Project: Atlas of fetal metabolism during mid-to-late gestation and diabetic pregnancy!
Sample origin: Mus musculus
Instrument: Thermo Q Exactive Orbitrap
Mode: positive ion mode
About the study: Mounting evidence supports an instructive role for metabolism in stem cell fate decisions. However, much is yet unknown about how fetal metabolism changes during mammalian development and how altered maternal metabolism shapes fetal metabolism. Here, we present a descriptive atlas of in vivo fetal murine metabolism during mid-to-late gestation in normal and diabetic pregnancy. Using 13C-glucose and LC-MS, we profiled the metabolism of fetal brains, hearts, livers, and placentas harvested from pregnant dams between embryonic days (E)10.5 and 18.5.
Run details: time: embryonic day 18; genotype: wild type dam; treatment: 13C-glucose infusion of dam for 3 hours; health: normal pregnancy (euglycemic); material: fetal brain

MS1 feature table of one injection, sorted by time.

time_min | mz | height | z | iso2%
0.41 | 212.1255 | 5.9e4 | - | -
0.41 | 175.1068 | 4.4e3 | - | -
0.46 | 212.1369 | 1.5e4 | - | -
0.52 | 166.0490 | 5.1e3 | - | -
0.52 | 143.0695 | 5.0e3 | - | -
0.58 | 89.0710 | 4.9e3 | - | -
0.58 | 150.0905 | 4.5e3 | - | -
0.58 | 298.2722 | 4.0e3 | - | -
0.68 | 212.1284 | 5.4e4 | - | -
0.68 | 254.1484 | 5.7e3 | - | -
0.68 | 268.1526 | 4.7e3 | - | -
0.74 | 331.1713 | 6.0e3 | - | -
0.74 | 645.1220 | 5.5e3 | - | -
0.74 | 404.1797 | 4.7e3 | - | -
0.74 | 199.1317 | 4.0e3 | - | -
0.80 | 199.0956 | 5.7e3 | - | -
0.80 | 119.0851 | 4.7e3 | - | -
0.80 | 146.1167 | 4.6e3 | - | -
0.80 | 240.1345 | 4.0e3 | - | -
0.86 | 171.1194 | 8.2e3 | - | -
0.86 | 461.1360 | 6.8e3 | - | -
0.86 | 194.1280 | 4.9e3 | - | -
0.86 | 201.1473 | 4.8e3 | - | -
0.86 | 139.0746 | 4.6e3 | - | -
0.86 | 190.1156 | 4.4e3 | - | -
0.97 | 212.0585 | 7.4e4 | - | -
0.97 | 212.1077 | 1.9e4 | - | -
0.97 | 194.1528 | 6.7e3 | - | -
1.03 | 627.1115 | 5.6e3 | - | -
1.03 | 225.1947 | 5.5e3 | - | -
1.08 | 212.1748 | 2.7e4 | - | -
1.08 | 135.1162 | 5.2e3 | - | -
1.08 | 308.0890 | 4.9e3 | - | -
1.14 | 212.0619 | 5.8e4 | - | -
1.20 | 234.1140 | 5.8e3 | - | -
1.20 | 216.1947 | 5.3e3 | - | -
1.20 | 299.1585 | 4.4e3 | - | -
1.26 | 218.1092 | 5.0e3 | - | -
1.36 | 212.1264 | 7.9e4 | - | -
1.47 | 536.1628 | 1.8e5 | - | -
